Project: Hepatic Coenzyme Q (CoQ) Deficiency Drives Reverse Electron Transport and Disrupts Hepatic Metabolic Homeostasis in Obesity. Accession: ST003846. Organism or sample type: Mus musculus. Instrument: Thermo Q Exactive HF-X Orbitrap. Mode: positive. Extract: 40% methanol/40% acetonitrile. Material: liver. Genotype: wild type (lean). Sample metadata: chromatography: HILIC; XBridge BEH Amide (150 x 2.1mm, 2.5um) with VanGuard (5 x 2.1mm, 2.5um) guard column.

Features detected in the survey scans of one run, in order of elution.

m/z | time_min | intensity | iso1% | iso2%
259.907 | 2.42 | 1.6e4 | - | -
386.890 | 2.42 | 1.5e4 | - | -
238.063 | 2.45 | 5.6e4 | - | -
182.026 | 2.45 | 2.2e4 | - | -
240.060 | 2.45 | 1.7e4 | - | -
170.097 | 2.45 | 1.5e4 | - | -
502.974 | 2.45 | 1.5e4 | - | -
116.986 | 2.47 | 7.9e4 | - | -
137.108 | 2.49 | 1.5e5 | - | -
238.937 | 2.49 | 4.6e4 | - | -
189.053 | 2.49 | 4.1e4 | - | -
196.927 | 2.49 | 3.7e4 | - | -
162.006 | 2.49 | 3.6e4 | - | -
335.125 | 2.49 | 2.8e4 | - | -
220.888 | 2.49 | 2.5e4 | - | -
262.898 | 2.49 | 2.2e4 | - | -
413.266 | 2.49 | 2.0e4 | - | -
155.950 | 2.49 | 2.0e4 | - | -
154.134 | 2.49 | 2.0e4 | - | -
278.929 | 2.49 | 1.9e4 | - | -
238.854 | 2.49 | 1.9e4 | - | -
194.079 | 2.49 | 1.5e4 | - | -
120.081 | 2.51 | 4.3e4 | - | -
188.092 | 2.51 | 3.0e4 | - | -
140.033 | 2.51 | 1.6e4 | - | -
198.924 | 2.51 | 1.5e4 | - | -
380.256 | 2.53 | 4.1e4 | - | -
148.043 | 2.53 | 3.2e4 | - | -
214.893 | 2.53 | 3.0e4 | - | -
129.052 | 2.53 | 2.3e4 | - | -
137.059 | 2.53 | 2.0e4 | - | -
231.084 | 2.53 | 1.5e4 | - | -
138.907 | 2.56 | 2.2e4 | - | -
196.154 | 2.56 | 1.9e4 | - | -
256.821 | 2.56 | 1.5e4 | - | -
111.092 | 2.58 | 5.3e4 | - | -
401.119 | 2.58 | 4.6e4 | - | -
191.023 | 2.58 | 4.3e4 | - | -
150.113 | 2.58 | 3.8e4 | - | -
102.128 | 2.58 | 2.7e4 | - | -
290.086 | 2.58 | 2.6e4 | - | -
179.064 | 2.58 | 2.4e4 | - | -
196.865 | 2.58 | 2.3e4 | - | -
422.098 | 2.58 | 1.9e4 | - | -
217.046 | 2.58 | 1.7e4 | - | -
166.086 | 2.58 | 1.6e4 | - | -
219.112 | 2.58 | 1.6e4 | - | -
224.937 | 2.58 | 1.5e4 | - | -
269.101 | 2.60 | 1.3e5 | - | -
300.126 | 2.60 | 2.9e4 | - | -
368.718 | 2.60 | 2.1e4 | - | -
174.945 | 2.60 | 2.1e4 | - | -
364.724 | 2.60 | 1.8e4 | - | -
312.757 | 2.60 | 1.6e4 | - | -
152.071 | 2.63 | 7.4e4 | - | -
129.102 | 2.63 | 6.6e4 | - | -
306.765 | 2.63 | 3.1e4 | - | -
196.083 | 2.63 | 2.9e4 | - | -
117.114 | 2.63 | 2.2e4 | - | -
330.137 | 2.63 | 2.1e4 | - | -
263.139 | 2.63 | 2.1e4 | - | -
140.904 | 2.63 | 1.9e4 | - | -
291.830 | 2.63 | 1.6e4 | - | -
166.073 | 2.65 | 1.6e5 | - | -
190.848 | 2.65 | 1.1e5 | - | -
267.059 | 2.65 | 5.5e4 | - | -
156.934 | 2.65 | 4.7e4 | - | -
252.801 | 2.65 | 3.6e4 | - | -
112.051 | 2.65 | 3.0e4 | - | -
231.875 | 2.65 | 2.7e4 | - | -
104.071 | 2.65 | 2.2e4 | - | -
180.102 | 2.65 | 1.6e4 | - | -
243.134 | 2.65 | 1.5e4 | - | -
314.923 | 2.65 | 1.5e4 | - | -
197.961 | 2.67 | 6.4e4 | - | -
316.212 | 2.67 | 5.8e4 | - | -
136.048 | 2.67 | 5.6e4 | - | -
113.108 | 2.67 | 5.5e4 | - | -
245.077 | 2.67 | 2.9e4 | - | -
192.050 | 2.67 | 2.6e4 | - | -
191.927 | 2.67 | 2.4e4 | - | -
577.281 | 2.67 | 2.3e4 | - | -
115.064 | 2.67 | 2.1e4 | - | -
214.943 | 2.67 | 2.1e4 | - | -
285.813 | 2.67 | 1.8e4 | - | -
206.067 | 2.67 | 1.6e4 | - | -
173.916 | 2.70 | 1.8e5 | - | -
175.913 | 2.70 | 1.1e5 | - | -
138.043 | 2.70 | 6.9e4 | - | -
159.028 | 2.70 | 6.3e4 | - | -
132.890 | 2.70 | 4.9e4 | - | -
377.146 | 2.70 | 4.7e4 | - | -
266.884 | 2.70 | 2.5e4 | - | -
150.995 | 2.70 | 1.6e4 | - | -
130.087 | 2.72 | 1.4e5 | 7 | -
168.961 | 2.72 | 1.3e5 | - | -
117.955 | 2.72 | 1.2e5 | - | -
132.984 | 2.72 | 8.9e4 | - | -
170.958 | 2.72 | 8.5e4 | - | -
393.209 | 2.72 | 8.5e4 | - | -
